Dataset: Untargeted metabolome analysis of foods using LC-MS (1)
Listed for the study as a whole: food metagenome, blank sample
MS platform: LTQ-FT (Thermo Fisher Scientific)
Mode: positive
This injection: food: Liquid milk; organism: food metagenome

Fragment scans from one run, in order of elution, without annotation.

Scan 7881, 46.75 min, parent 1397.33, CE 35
MZ        Rel. Int.
-------------------
804.022   56
940.841   321
1020.585  125
1110.783  463
1117.252  114
1172.333  140
1180.310  87
1228.758  107
1300.803  147
1368.128  999
1369.050  204
1379.078  366
1380.490  87

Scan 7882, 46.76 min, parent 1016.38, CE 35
MZ        Rel. Int.
-------------------
307.900   161
362.136   98
491.518   128
570.517   329
709.596   80
734.684   223
736.063   507
739.484   586
763.063   258
772.494   133
801.868   114
832.462   87
848.705   406
853.201   120
907.202   431
932.591   62
943.878   999
972.907   279
974.469   62
979.572   270
988.239   387
998.884   853
1002.770  232

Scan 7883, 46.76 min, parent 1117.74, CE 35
MZ        Rel. Int.
-------------------
498.417   64
520.589   106
581.360   47
612.544   270
615.760   165
643.504   154
733.208   730
735.167   211
752.303   121
831.382   221
844.619   230
847.920   376
853.543   164
873.621   205
883.662   90
889.847   154
896.212   295
936.926   137
957.419   133
967.887   123
970.974   418
981.682   224
996.031   287
1002.293  63
1004.939  478
1018.912  617
1046.347  365
1047.874  237
1097.664  236
1099.862  333
1100.845  999
1108.795  491

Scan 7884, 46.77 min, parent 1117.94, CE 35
MZ        Rel. Int.
-------------------
460.455   75
574.426   88
587.322   69
601.489   100
612.419   183
680.846   192
719.554   157
759.900   456
774.983   96
809.408   371
817.276   185
826.724   223
845.373   77
940.427   85
953.477   999
986.734   391
996.583   258
1003.908  173
1004.730  125
1030.509  269
1032.473  206
1042.123  113
1052.597  297
1068.613  385
1074.548  185
1088.609  231
1089.805  77
1100.003  526
1101.259  695

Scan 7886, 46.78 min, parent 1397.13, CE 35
MZ        Rel. Int.
-------------------
554.403   147
978.833   109
1039.782  289
1123.758  193
1216.185  615
1291.380  128
1348.413  999
1349.055  291
1354.138  206
1377.348  773

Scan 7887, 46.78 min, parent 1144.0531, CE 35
MZ        Rel. Int.
-------------------
731.766   207
1072.398  350
1091.545  999
1092.442  295
1094.800  228
1111.453  851
1124.171  534
1124.849  230
1127.662  692

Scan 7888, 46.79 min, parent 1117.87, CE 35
MZ        Rel. Int.
-------------------
345.150   322
412.430   428
428.207   621
539.509   396
575.276   167
711.579   308
757.623   218
781.842   611
799.954   920
806.201   111
871.629   600
906.780   259
911.022   425
929.083   159
957.774   101
961.478   424
1014.527  240
1015.448  132
1062.868  925
1073.506  261
1084.272  385
1084.939  248
1097.094  612
1098.413  766
1100.128  999
1100.761  85
1101.639  621

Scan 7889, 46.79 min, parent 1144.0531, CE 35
MZ        Rel. Int.
-------------------
1016.769  937
1022.629  668
1069.462  753
1117.063  716
1125.499  654
1127.191  999

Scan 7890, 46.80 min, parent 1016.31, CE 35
MZ        Rel. Int.
-------------------
323.099   171
372.346   91
506.539   211
511.505   347
525.319   234
564.477   146
588.311   213
591.968   114
607.615   108
659.540   276
674.502   89
675.133   95
685.666   129
731.853   438
781.256   77
798.853   143
819.719   272
820.842   171
862.173   212
871.649   182
879.479   369
887.962   199
891.397   152
918.723   207
931.758   362
945.654   129
952.178   314
960.629   445
969.642   214
979.931   320
981.759   258
987.639   127
998.212   633
999.590   999
1002.810  478
1003.424  786

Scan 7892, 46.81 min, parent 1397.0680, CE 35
MZ        Rel. Int.
-------------------
904.398   125
1133.260  322
1266.297  196
1266.991  82
1351.798  999
1352.596  182

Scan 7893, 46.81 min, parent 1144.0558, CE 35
MZ        Rel. Int.
-------------------
678.366   363
1076.008  631
1094.974  537
1108.566  999

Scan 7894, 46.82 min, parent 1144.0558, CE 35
MZ        Rel. Int.
-------------------
1003.471  234
1064.869  238
1088.721  260
1089.491  281
1091.639  677
1111.357  361
1125.154  297
1127.699  999

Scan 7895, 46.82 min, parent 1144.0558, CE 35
MZ        Rel. Int.
-------------------
1071.882  215
1092.563  193
1127.612  999

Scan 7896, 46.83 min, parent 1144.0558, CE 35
MZ        Rel. Int.
-------------------
787.505   292
829.309   278
934.045   334
1092.014  999
1127.118  977
1128.416  243

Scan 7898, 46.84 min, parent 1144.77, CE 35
MZ        Rel. Int.
-------------------
1125.099  999

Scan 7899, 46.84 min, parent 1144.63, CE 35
MZ        Rel. Int.
-------------------
984.760   419
1062.245  473
1070.687  999
1092.191  645

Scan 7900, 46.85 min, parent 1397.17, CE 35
MZ        Rel. Int.
-------------------
504.093   171
557.994   383
619.459   437
766.328   260
856.673   421
1066.555  735
1099.770  209
1259.833  191
1283.103  122
1299.044  583
1310.240  999

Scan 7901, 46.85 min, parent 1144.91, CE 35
MZ        Rel. Int.
-------------------
785.805   999

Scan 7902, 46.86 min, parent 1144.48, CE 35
MZ        Rel. Int.
-------------------
708.714   583
1091.667  616
1125.149  856
1127.556  999

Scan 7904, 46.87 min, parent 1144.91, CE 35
MZ        Rel. Int.
-------------------
997.276   955
1092.911  683
1124.989  999

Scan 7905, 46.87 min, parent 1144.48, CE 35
MZ        Rel. Int.
-------------------
1069.598  999
1091.876  762
1105.616  677
1108.153  449
1124.643  400

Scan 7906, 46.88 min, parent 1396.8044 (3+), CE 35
MZ        Rel. Int.
-------------------
1512.104  56
1670.879  42
1877.706  104
1890.897  42
1896.561  999
1910.053  41
1915.370  57
1919.680  82
1925.259  135
1928.411  44
1930.060  44
1933.534  264
1935.533  111
1937.426  293
1940.619  349
1942.273  70
1943.465  142
1945.563  40
1947.265  56
1952.131  77
1953.578  49
1959.501  101
1960.337  118
1964.154  247
1965.173  111
1967.406  46
1968.520  237
1972.599  61
1977.211  80
1978.765  44
1980.179  67
1984.624  828
1993.761  359
1995.351  111
1999.138  84
1999.826  70

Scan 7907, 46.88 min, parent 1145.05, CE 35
MZ        Rel. Int.
-------------------
1091.584  999

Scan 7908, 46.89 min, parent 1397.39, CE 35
MZ        Rel. Int.
-------------------
399.082   148
674.685   130
783.480   361
891.511   110
1003.125  156
1006.868  236
1191.658  75
1284.036  81
1286.767  999
1288.927  314
1294.209  638
1348.492  236
1358.857  117
1378.622  306
1379.844  158
1380.629  370

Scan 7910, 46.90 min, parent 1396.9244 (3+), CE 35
MZ        Rel. Int.
-------------------
1220.260  81
1368.749  57
1421.493  46
1449.341  56
1492.193  114
1537.655  42
1543.206  68
1569.195  68
1876.242  79
1905.563  644
1919.678  41
1924.647  334
1930.500  85
1934.762  169
1937.037  63
1940.260  78
1952.065  210
1952.859  110
1958.844  61
1963.703  89
1965.087  506
1966.969  446
1968.296  700
1969.797  74
1971.362  41
1976.144  999
1976.908  70
1980.934  86
1981.565  475
1983.328  54
1985.746  81
1986.528  62
1989.026  127
1992.603  51
1996.005  112
1999.385  232

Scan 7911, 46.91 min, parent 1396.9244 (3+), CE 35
MZ        Rel. Int.
-------------------
1017.410  39
1600.645  30
1823.703  41
1868.068  41
1896.781  576
1898.320  69
1911.924  48
1918.199  39
1928.371  66
1932.869  45
1936.733  44
1941.661  54
1945.886  35
1946.826  235
1950.174  616
1954.576  73
1956.378  46
1958.303  149
1960.661  106
1962.320  280
1963.042  205
1967.412  122
1972.634  140
1975.715  46
1977.077  272
1978.276  209
1983.179  35
1984.373  189
1986.336  236
1989.180  146
1990.472  189
1991.164  36
1991.859  215
1992.832  557
1999.101  999
1999.765  350

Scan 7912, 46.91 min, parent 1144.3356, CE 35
MZ        Rel. Int.
-------------------
711.331   430
1084.776  438
1098.835  999
1106.708  560

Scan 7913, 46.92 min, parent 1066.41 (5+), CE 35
MZ        Rel. Int.
-------------------
795.469   29
901.346   34
1003.120  37
1012.581  43
1048.412  31
1138.710  31
1222.003  41
1411.184  40
1484.615  33
1786.096  36
1812.063  39
1829.560  56
1838.461  72
1900.060  29
1910.871  30
1914.189  32
1920.858  28
1931.040  201
1936.167  45
1937.657  246
1953.456  31
1958.409  143
1960.209  62
1966.519  29
1967.652  100
1969.516  37
1971.382  278
1975.089  28
1976.865  244
1982.059  74
1986.359  136
1988.408  999
1991.280  31
1994.828  30
1995.885  79
1998.977  44

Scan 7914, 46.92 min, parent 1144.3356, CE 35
MZ        Rel. Int.
-------------------
617.557   360
953.855   999
1015.257  549
1018.030  615
1104.714  676

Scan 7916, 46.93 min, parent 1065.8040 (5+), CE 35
MZ        Rel. Int.
-------------------
1048.851  23
1808.425  27
1832.944  26
1904.578  32
1906.744  26
1916.702  90
1920.448  24
1938.582  999
1939.268  53
1941.190  46
1945.866  21
1948.894  86
1955.521  319
1957.031  34
1960.173  35
1966.128  42
1974.892  35
1982.326  38
1985.677  79
1989.006  48
1993.738  150
1997.772  23

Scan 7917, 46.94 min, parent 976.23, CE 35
MZ        Rel. Int.
-------------------
672.197   86
697.560   94
731.585   87
753.775   175
758.142   173
779.850   212
780.870   134
803.022   92
808.655   93
829.052   121
857.625   144
864.255   116
877.187   89
878.688   117
884.720   137
893.804   185
898.703   142
907.852   237
909.999   103
927.674   94
932.919   136
934.121   999
936.301   197
937.001   100
937.806   262
940.917   160
946.630   231
948.039   357
949.967   218
950.802   237
954.602   167
957.199   519
957.912   236
958.848   260
960.175   299
960.860   159

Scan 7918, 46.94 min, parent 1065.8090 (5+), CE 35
MZ        Rel. Int.
-------------------
980.465   22
1048.576  36
1333.759  25
1852.116  73
1856.280  20
1871.056  39
1874.643  154
1897.821  67
1902.053  21
1922.095  26
1923.278  22
1928.392  25
1947.630  623
1948.677  33
1951.859  37
1955.000  999
1958.657  199
1965.107  25
1967.470  40
1971.774  53
1974.814  27
1975.775  43
1977.971  25
1979.944  30
1990.338  235
1991.099  227
1991.738  635
1993.916  22
1996.033  63
1997.904  30
1998.644  207
1999.801  36

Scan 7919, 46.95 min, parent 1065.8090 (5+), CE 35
MZ        Rel. Int.
-------------------
1816.736  48
1831.458  62
1854.338  101
1866.670  50
1874.343  495
1897.457  60
1898.532  70
1905.212  61
1920.999  999
1923.652  59
1937.157  129
1941.797  324
1947.070  42
1948.625  522
1949.832  75
1954.092  291
1957.424  52
1959.023  63
1961.006  137
1962.295  220
1971.399  68
1974.072  56
1976.672  45
1977.684  59
1979.347  44
1980.084  64
1981.477  483
1984.859  63
1985.707  42
1988.846  383
1990.092  115
1991.125  55
1994.027  54
1996.538  479
1997.629  91
1999.960  47

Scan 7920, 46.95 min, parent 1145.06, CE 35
MZ        Rel. Int.
-------------------
926.189   635
1029.966  419
1081.957  884
1091.546  933
1093.055  999
1102.377  613
1103.751  666
1106.814  487
1117.706  393
1131.740  550

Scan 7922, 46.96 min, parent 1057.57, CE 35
MZ        Rel. Int.
-------------------
466.340   233
467.946   130
614.313   735
619.164   225
681.165   356
756.665   106
790.310   946
855.605   438
911.781   620
926.022   118
948.754   999
991.617   154
1039.497  264

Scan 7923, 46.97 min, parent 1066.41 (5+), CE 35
MZ        Rel. Int.
-------------------
1019.846  74
1025.968  80
1144.493  243
1211.853  79
1348.346  79
1839.119  77
1852.942  518
1858.629  127
1894.088  187
1898.289  71
1916.929  69
1928.625  80
1944.460  257
1946.261  411
1949.764  75
1951.172  71
1954.206  207
1956.046  56
1963.462  122
1967.009  133
1968.579  488
1973.681  203
1975.695  413
1977.466  106
1981.344  103
1983.716  163
1987.268  213
1988.558  999
1990.041  122
1991.263  379
1993.115  321
1994.839  580
1995.498  415
1996.760  108
1997.967  70
1999.479  92

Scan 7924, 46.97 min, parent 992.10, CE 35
MZ        Rel. Int.
-------------------
367.337   39
635.354   49
700.589   46
736.688   39
743.890   93
785.135   84
791.203   39
840.320   118
856.004   213
859.028   171
877.927   178
899.179   59
911.592   56
919.149   65
921.773   63
937.047   117
947.771   193
948.887   999
949.553   48
950.407   42
951.116   121
953.483   48
959.593   39
961.101   145
961.880   66
964.337   90
965.463   225
968.032   87
968.703   60
969.485   43
972.736   197
974.551   39
975.563   216
976.273   74
977.344   238
980.396   108

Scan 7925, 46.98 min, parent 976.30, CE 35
MZ        Rel. Int.
-------------------
326.905   125
367.068   95
410.443   153
490.685   138
495.554   188
506.697   146
523.539   238
636.545   335
649.373   180
672.664   165
705.527   187
718.569   244
719.753   134
751.729   165
776.124   352
793.749   800
807.253   121
809.374   281
830.724   227
832.848   324
846.471   108
855.469   161
861.672   435
863.531   401
864.272   982
876.598   511
894.077   115
904.298   91
914.380   479
928.569   108
947.568   301
948.377   378
951.897   922
957.262   189
958.588   999
959.591   450

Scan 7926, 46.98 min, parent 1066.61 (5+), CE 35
MZ        Rel. Int.
-------------------
963.025   22
1052.256  38
1255.670  26
1779.195  34
1841.769  25
1850.996  117
1875.165  33
1891.816  25
1903.264  22
1912.772  23
1920.554  40
1934.026  53
1938.166  21
1941.310  114
1942.186  54
1943.434  72
1959.370  43
1962.533  90
1966.494  41
1973.705  28
1975.077  84
1978.032  42
1981.001  355
1982.757  423
1985.602  999
1988.719  37
1991.965  22
1993.027  34
1995.462  49
1999.734  88

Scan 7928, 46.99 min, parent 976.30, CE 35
MZ        Rel. Int.
-------------------
441.536   168
473.363   143
482.357   122
576.499   241
605.287   132
610.619   234
624.652   164
625.671   135
628.491   520
640.350   262
658.525   105
667.848   318
692.457   92
719.454   148
770.461   672
782.541   137
788.676   103
823.784   131
825.260   231
857.327   122
861.502   117
867.322   999
882.048   364
898.875   229
908.271   290
917.524   481
919.404   195
927.996   224
946.446   594
947.338   542
950.507   642
954.289   140
957.147   426
958.408   87
959.587   423
962.274   259
